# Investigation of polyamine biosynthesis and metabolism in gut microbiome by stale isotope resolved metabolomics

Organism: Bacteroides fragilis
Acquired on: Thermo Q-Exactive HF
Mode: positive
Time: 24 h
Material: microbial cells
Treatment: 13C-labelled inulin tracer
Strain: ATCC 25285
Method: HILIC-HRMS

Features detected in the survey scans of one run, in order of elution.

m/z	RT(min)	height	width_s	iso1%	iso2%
114.0551	14.37	8.3e5	4	-	-
133.5841	14.38	5.3e5	9	-	-
256.1527	14.39	2.6e5	17	34	-
62.0607	14.41	1.1e6	8	-	-
266.1605	14.41	8.6e5	27	13	-
70.0657	14.41	3.5e5	6	-	-
129.1022	14.42	3.3e5	30	-	-
74.0970	14.44	5.5e5	9	-	-
133.5842	14.44	4.8e5	13	-	-
86.0605	14.45	5.6e5	14	-	-
131.0815	14.47	6.4e5	122	-	-
133.0911	14.48	2.9e5	10	-	-
86.0605	14.49	6.8e5	3	-	-
133.1030	14.49	2.7e5	27	-	-
134.1005	14.51	2.3e6	25	-	-
104.0709	14.53	1.7e6	3	-	-
344.1844	14.53	5.1e5	22	-	-
187.1259	14.56	2.4e6	35	-	-
104.0709	14.56	1.7e6	2	-	-
265.1867	14.56	1.3e6	16	11	-
85.0765	14.56	1.1e6	8	-	-
70.0657	14.56	4.8e5	9	-	-
134.0943	14.56	3.6e5	23	-	-
318.2132	14.56	3.4e5	18	-	-
155.0789	14.57	5.9e5	25	-	-
85.0767	14.59	1.0e6	3	-	-
163.1076	14.59	8.8e5	24	-	-
169.0970	14.59	4.9e5	26	-	-
187.6275	14.59	4.6e5	31	13	-
116.0901	14.59	2.6e5	22	-	-
145.0970	14.59	2.5e5	27	-	-
104.0709	14.61	1.7e6	3	-	-
373.2441	14.61	1.6e6	32	19	-
243.1337	14.61	7.3e5	54	15	-
109.0762	14.61	6.3e5	6	-	-
86.0605	14.62	1.3e6	8	6	-
104.0709	14.63	1.7e6	2	-	-
101.0794	14.63	6.4e5	50	-	-
74.0970	14.63	5.3e5	12	-	-
114.0915	14.64	8.1e5	20	-	-
144.0654	14.65	3.9e5	24	-	-
115.0585	14.65	2.4e5	22	-	-
117.0741	14.66	6.9e5	8	-	-
133.0918	14.66	2.6e5	10	-	-
174.1236	14.66	2.4e5	17	-	-
288.1485	14.67	1.7e6	34	-	-
86.0605	14.67	1.4e6	15	-	-
103.0869	14.67	1.2e6	6	-	-
109.0763	14.67	8.9e5	3	-	-
112.0871	14.68	9.1e5	7	-	-
247.1843	14.71	1.9e6	19	-	-
249.1911	14.71	8.5e5	19	17	-
222.1122	14.71	3.1e5	185	-	-
109.0763	14.72	9.9e5	3	-	-
248.1877	14.72	8.7e5	17	-	-
109.0763	14.75	1.0e6	5	8	-
139.0865	14.75	5.6e5	29	-	-
103.1314	14.75	3.8e5	71	-	-
289.1520	14.82	2.4e5	30	-	-
256.1764	14.82	2.1e6	34	-	-
109.0763	14.82	1.1e6	13	-	-
279.1450	14.82	8.4e5	19	-	-
210.1235	14.82	4.3e5	16	13	-
114.0551	14.85	1.6e6	8	-	-
257.1799	14.85	2.6e5	28	-	-
266.1784	14.89	8.6e5	30	29	-
254.1732	14.89	4.5e5	16	-	-
115.0868	14.92	1.2e6	6	-	-
254.1485	14.94	4.8e5	12	-	-
114.0551	14.98	9.4e5	4	-	-
104.0711	14.99	1.8e6	3	-	-
254.1764	14.99	4.5e5	33	-	-
74.0970	14.99	4.9e5	6	-	-
254.3912	14.99	2.9e5	5	-	-
350.7250	15.01	2.5e5	21	-	-
243.1449	15.02	1.3e6	29	11	3
255.1579	15.02	1.0e6	32	-	-
190.1378	15.02	3.7e5	21	-	-
63.5395	15.02	2.9e5	29	-	-
195.1127	15.02	2.8e5	34	-	-
60.0451	15.02	2.4e5	20	-	-
86.0605	15.03	4.4e5	4	-	-
117.1024	15.03	2.4e5	21	-	-
74.0970	15.07	4.7e5	4	-	-
116.0708	15.07	2.3e6	1	-	-
161.1283	15.08	1.3e6	22	-	-
95.0608	15.08	5.8e5	18	-	-
109.0763	15.08	5.7e5	9	-	-
113.0905	15.08	4.1e5	17	-	-
86.0605	15.08	3.8e5	22	-	-
273.1442	15.08	3.1e5	22	-	-
252.1339	15.08	2.6e5	24	-	-
188.1392	15.11	2.6e5	20	-	-
114.0915	15.11	8.5e5	7	-	-
350.2232	15.11	5.6e5	22	-	-
216.1341	15.12	2.9e6	27	10	-
116.0708	15.12	2.5e6	11	-	-
115.0868	15.16	7.6e5	5	-	-
319.1609	15.16	3.7e5	21	-	-
133.5842	15.16	8.1e5	6	-	-
149.0233	15.17	2.4e5	320	-	-
74.0970	15.21	5.3e5	5	-	-
95.0608	15.21	5.2e5	9	-	-
113.0905	15.21	3.9e5	16	-	-
333.1652	15.21	3.9e5	23	-	-
133.5842	15.24	1.2e6	4	-	-
130.1591	15.26	6.0e5	13	-	-
133.5842	15.27	1.3e6	2	-	-
115.0868	15.27	6.3e5	2	-	-
116.0708	15.29	1.8e6	4	-	-
171.1127	15.29	8.6e5	362	-	-
259.1286	15.30	7.2e5	30	-	-
267.1644	15.33	3.2e5	28	-	-
116.0708	15.33	1.6e6	3	-	-
133.5842	15.33	1.5e6	14	-	-
146.1287	15.33	3.7e5	30	-	-
115.0868	15.34	5.8e5	9	-	-
95.0608	15.34	3.9e5	8	-	-
114.0919	15.36	6.2e5	2	-	-
215.0161	15.37	2.9e5	32	-	-
266.1609	15.38	2.4e6	30	-	-
116.0708	15.39	1.5e6	3	-	-
229.1182	15.40	1.7e6	27	-	-
104.0709	15.41	2.5e6	39	-	-
199.1076	15.45	2.8e6	21	-	-
116.0708	15.45	1.4e6	3	-	-
203.1502	15.45	2.5e5	22	-	-
303.1548	15.47	2.7e5	19	-	-
84.0813	15.48	4.3e5	5	-	-
95.0608	15.49	3.0e5	14	-	-
200.1109	15.49	2.9e5	20	-	-
247.1399	15.50	3.3e5	17	-	-
101.0794	15.53	5.2e5	8	-	-
128.0707	15.54	6.9e5	3	-	-
175.1189	15.54	3.3e5	26	-	-
101.0798	15.55	4.3e5	2	-	-
99.0920	15.55	2.6e5	3	-	-
102.0917	15.56	5.4e5	2	-	-
99.0920	15.62	7.9e5	3	-	-
85.0846	15.66	1.0e6	4	-	-
114.0915	15.67	6.4e5	37	-	-
104.0709	15.68	1.6e6	15	-	-
194.0845	15.68	1.5e6	639	-	-
112.0871	15.69	1.7e6	9	-	-
129.1023	15.69	6.0e5	5	-	-
129.0745	15.69	8.3e5	3	-	-
146.9885	15.70	2.5e5	4	-	-
147.2368	15.72	3.4e5	2	-	-
60.0451	15.72	2.5e5	10	-	-
207.6265	15.73	5.8e5	33	-	-
147.2133	15.75	3.8e5	4	-	-
147.2154	15.76	2.3e5	6	-	-
84.0782	15.78	4.2e5	5	-	-
59.0611	15.79	2.6e6	4	-	-
129.0740	15.79	2.0e6	7	-	-
117.1024	15.79	1.1e6	7	-	-
128.0742	15.80	3.4e5	4	-	-
147.1015	15.80	5.3e5	4	-	-
84.0767	15.80	2.4e5	3	-	-
147.1192	15.81	1.3e6	13	-	-
173.1282	15.81	2.9e5	19	-	-
147.2137	15.82	7.3e5	3	-	-
84.1250	15.82	3.5e5	3	-	-
146.9886	15.83	4.0e5	3	-	-
147.0123	15.84	5.2e5	3	-	-
100.0954	15.86	6.1e5	19	-	-
85.0783	15.86	3.5e5	8	-	-
145.0970	15.87	2.4e5	26	-	-
358.2001	15.87	2.2e6	36	15	6
169.0946	15.87	1.7e6	40	9	-
148.1101	15.87	1.6e6	19	8	-
129.1022	15.87	1.6e6	14	9	-
117.1024	15.87	1.4e6	7	-	-
85.0653	15.87	9.7e5	24	-	-
191.1025	15.87	4.8e5	16	-	-
146.5974	15.87	3.9e5	9	-	-
147.6305	15.87	3.7e5	4	-	-
143.0815	15.88	9.4e5	23	-	-
101.1076	15.88	2.4e5	20	-	-
60.0451	15.88	2.4e5	9	-	-
115.0868	15.89	9.6e5	27	-	-
82.0656	15.89	6.1e5	23	-	-
147.1195	15.90	1.2e6	5	-	-
128.0743	15.90	5.0e5	5	-	-
160.0603	15.90	3.5e5	27	-	-
128.0774	15.90	2.3e5	2	-	-
101.0794	15.91	6.0e5	18	-	-
147.2375	15.91	4.8e5	7	-	-
111.0919	15.91	3.6e5	127	-	-
146.9909	15.91	3.2e5	3	-	-
146.9138	15.91	3.1e5	2	-	-
128.0651	15.91	2.9e5	9	-	-
147.0101	15.92	6.6e5	8	-	-
149.1198	15.93	3.4e5	16	-	-
104.0709	15.94	1.4e6	3	-	-
117.1024	15.94	1.2e6	3	-	-
147.2138	15.94	6.6e5	4	-	-
147.1198	15.96	1.1e6	10	-	-
104.0709	15.97	1.5e6	5	-	-
315.1999	15.97	5.2e5	33	-	-
144.0654	15.97	4.5e5	31	-	-
148.1187	15.97	3.9e5	8	-	-
128.0762	15.97	3.1e5	14	-	-
60.0451	15.97	2.6e5	11	-	-
128.0653	15.97	2.4e5	7	-	-
84.0847	15.97	4.6e5	3	-	-
259.1706	16.00	5.7e5	18	32	-
59.0611	16.00	2.8e6	9	-	-
147.2140	16.01	8.0e5	5	-	-
147.1240	16.01	3.4e5	10	-	-
147.0097	16.02	5.6e5	4	-	-
84.0368	16.02	3.1e5	2	-	-
147.0128	16.03	4.6e5	5	-	-
84.0381	16.03	2.4e5	4	-	-
104.0709	16.05	1.4e6	2	-	-
129.0743	16.06	2.1e6	1	5	-
319.1496	16.07	7.5e5	21	-	-
125.0710	16.07	3.3e5	25	-	-
147.1067	16.08	6.7e5	8	-	-
84.0842	16.09	2.7e5	6	-	-
104.0709	16.10	1.4e6	5	8	-
85.0847	16.10	2.1e6	2	-	-
147.1080	16.10	6.3e5	6	-	-
133.0971	16.11	8.0e5	10	-	-
130.0972	16.16	4.3e5	4	-	-
305.1800	16.16	2.5e5	33	-	-
252.1629	16.17	4.2e5	30	-	-
229.1424	16.17	2.8e5	22	-	-
74.0970	16.17	4.9e5	22	-	-
86.0969	16.19	2.3e5	31	-	-
285.1666	16.20	1.7e6	19	12	-
104.0709	16.20	1.6e6	6	-	-
396.3943	16.20	2.4e5	42	-	-
101.0794	16.21	5.6e5	82	-	-
130.0974	16.22	1.4e6	3	-	-
257.1527	16.22	3.6e5	35	-	-
256.1006	16.22	2.9e5	26	-	-
99.0920	16.23	2.2e6	9	-	-
95.0608	16.24	1.0e6	6	-	-
127.0979	16.24	9.9e5	3	-	-
85.0847	16.25	1.0e6	2	-	-
255.0972	16.27	1.7e6	30	-	-
99.0919	16.27	1.6e6	3	-	-
304.1764	16.27	1.2e6	35	-	-
116.0708	16.27	5.7e5	6	-	-
123.0554	16.27	4.8e5	25	-	-
104.0709	16.28	1.6e6	5	-	-
95.0607	16.28	1.2e6	6	-	-
130.1590	16.28	5.7e5	58	-	-
70.0657	16.29	5.2e5	3	-	-
85.0846	16.30	9.1e5	8	-	-
112.0871	16.30	1.5e6	3	-	-
175.1095	16.30	6.5e5	5	-	-
259.1593	16.31	2.7e5	17	-	-
60.0451	16.31	2.4e5	21	-	-
70.0657	16.32	7.8e5	2	-	-
114.0915	16.32	6.8e5	45	-	-
175.1259	16.34	3.5e5	6	-	-
258.1559	16.37	2.3e6	33	-	-
95.0608	16.37	1.4e6	6	6	-
410.1886	16.37	4.6e5	52	-	-
194.1175	16.37	3.2e5	304	-	-
175.2799	16.37	3.2e5	3	-	-
70.0657	16.40	2.6e6	4	4	-
175.2495	16.40	8.8e5	4	-	-
102.0917	16.42	1.9e6	10	-	-
174.9863	16.42	1.1e6	3	-	-
130.0132	16.42	2.6e5	4	-	-
130.0917	16.43	2.9e5	4	-	-
175.1095	16.44	1.4e6	10	-	-
175.2520	16.44	8.2e5	3	-	-
371.2121	16.44	3.6e5	14	-	-
175.1274	16.45	1.5e6	10	-	-
114.0551	16.45	1.4e6	6	-	-
130.1013	16.45	6.3e5	6	-	-
175.1037	16.47	3.9e5	16	-	-
174.8607	16.47	2.4e5	15	-	-
304.8707	16.47	2.3e5	8	-	-
130.0917	16.48	4.4e5	8	-	-
146.0923	16.50	2.5e6	8	-	-
114.0552	16.51	1.8e6	4	9	-
181.1391	16.52	7.9e5	24	-	-
174.4500	16.52	5.2e5	12	-	-
175.7915	16.52	4.5e5	12	-	-
175.1101	16.53	2.2e6	21	-	-
386.2063	16.53	1.1e6	35	-	-
116.0708	16.53	9.0e5	32	-	-
130.0917	16.53	6.7e5	6	-	-
158.0924	16.53	6.6e5	20	-	-
85.0765	16.53	5.6e5	15	-	-
144.1005	16.53	4.3e5	9	-	-
125.0822	16.53	3.2e5	20	-	-
127.0921	16.53	3.1e5	9	-	-
221.6295	16.53	2.7e5	17	-	-
104.0709	16.54	1.2e6	11	-	-
60.0563	16.54	1.0e6	30	-	-
128.0950	16.54	5.4e5	23	-	-
523.3419	16.54	4.6e5	19	-	-
86.0605	16.54	3.5e5	90	-	-
219.1088	16.54	3.2e5	18	-	-
161.1031	16.54	2.9e5	25	-	-
135.1142	16.54	2.9e5	16	-	-
128.0819	16.56	2.0e6	16	-	-
148.1079	16.56	9.6e5	23	-	-
189.0981	16.56	2.9e5	24	-	-
59.0488	16.56	2.6e5	3	-	-
114.0552	16.57	2.4e6	4	-	-
143.0927	16.57	8.8e5	23	8	-
188.0902	16.57	8.5e5	24	-	-
171.0876	16.57	6.4e5	25	-	-
174.9602	16.59	5.3e5	8	-	-
175.2788	16.59	5.2e5	15	-	-
127.0925	16.59	2.4e5	11	-	-
131.0947	16.59	9.0e5	20	-	-
174.1066	16.59	4.7e5	22	-	-
116.0821	16.59	4.4e5	27	-	-
110.0715	16.59	3.0e5	27	-	-
175.1298	16.61	1.4e6	10	-	-
130.1033	16.61	4.8e5	15	-	-
146.1117	16.61	3.3e5	16	-	-
60.0451	16.61	2.4e5	15	-	-
177.1191	16.62	2.9e5	16	-	-
174.9850	16.62	1.0e6	8	-	-
159.0877	16.62	2.4e5	20	-	-
114.0552	16.63	2.1e6	8	-	-
175.2507	16.63	1.5e6	6	-	-
175.1320	16.63	6.4e5	7	-	-
130.1819	16.63	5.1e5	10	-	-
127.1795	16.63	2.4e5	8	-	-
128.1015	16.65	1.6e6	3	-	-
174.9883	16.65	1.1e6	3	-	-
130.0140	16.65	3.5e5	4	-	-
144.1005	16.66	3.3e5	10	-	-
338.1852	16.67	2.5e5	19	-	-
130.0930	16.68	7.7e5	3	-	-
74.0970	16.68	6.0e5	44	-	-
130.0919	16.68	5.9e5	12	-	-
85.0765	16.68	4.6e5	12	-	-
127.0934	16.68	3.0e5	11	-	-
224.1279	16.69	7.1e5	653	-	-
174.9849	16.71	8.2e5	2	-	-
130.1820	16.71	3.9e5	5	-	-
130.0118	16.71	2.8e5	4	-	-
84.0813	16.73	1.8e6	4	-	-
128.0819	16.77	1.3e6	3	-	-
145.1083	16.79	2.5e6	7	-	-
84.0813	16.79	1.6e6	2	-	-
130.1035	16.79	3.5e5	7	-	-
130.0864	16.79	2.7e5	47	-	-
175.1291	16.80	8.5e5	8	-	-
147.5872	16.80	6.8e5	23	-	-
128.0707	16.82	1.3e6	3	-	-
175.1108	16.82	1.2e6	11	-	-
128.0819	16.85	9.7e5	4	-	-
84.0813	16.86	1.5e6	10	-	-
60.0451	16.86	2.5e5	15	-	-
175.1117	16.87	9.3e5	7	-	-
146.0923	16.88	1.4e6	6	-	-
128.0707	16.88	1.1e6	2	-	-
114.0552	16.88	1.1e6	4	-	-
197.1009	16.91	4.8e5	28	-	-
128.0707	16.92	1.1e6	4	-	-
70.0657	16.99	1.0e6	2	-	-
175.1282	17.00	5.1e5	8	-	-
128.0819	17.00	4.9e5	10	-	-
70.0657	17.02	8.6e5	4	-	-
74.0970	17.02	5.7e5	14	-	-
175.1115	17.02	4.6e5	4	-	-
175.2503	17.02	2.4e5	5	-	-
84.0813	17.03	1.0e6	2	-	-
128.0707	17.03	8.9e5	3	-	-
189.1344	17.04	3.7e5	20	-	-
59.0611	17.06	2.8e6	1	-	-
104.0711	17.07	1.2e6	2	-	-
175.1276	17.07	2.9e5	4	-	-
112.0871	17.08	1.2e6	3	-	-
128.0706	17.08	8.9e5	3	-	-
147.1127	17.09	9.9e5	2	-	-
214.1416	17.09	2.5e5	10	-	-
104.0709	17.10	1.6e6	3	-	-
84.0813	17.10	9.1e5	2	-	-
70.0657	17.10	6.0e5	4	-	-
175.1100	17.10	3.3e5	11	-	-
147.1127	17.12	1.1e6	3	-	-
200.1140	17.12	4.3e5	25	-	-
175.1280	17.13	2.8e5	8	-	-
112.0871	17.14	9.9e5	7	-	-
70.0657	17.14	5.6e5	8	-	-
60.0568	17.14	2.8e5	2	-	-
104.0709	17.14	1.6e6	4	-	-
214.1417	17.14	2.6e5	7	-	-
128.0707	17.15	7.7e5	5	-	-
84.0813	17.16	8.9e5	3	-	-
130.1590	17.16	4.5e5	2	-	-
215.1269	17.20	7.5e5	27	-	-
130.1590	17.20	4.8e5	15	-	-
127.0978	17.22	2.4e6	2	-	-
84.0813	17.22	8.4e5	3	-	-
128.0706	17.22	7.4e5	3	-	-
74.0970	17.22	5.5e5	1	-	-
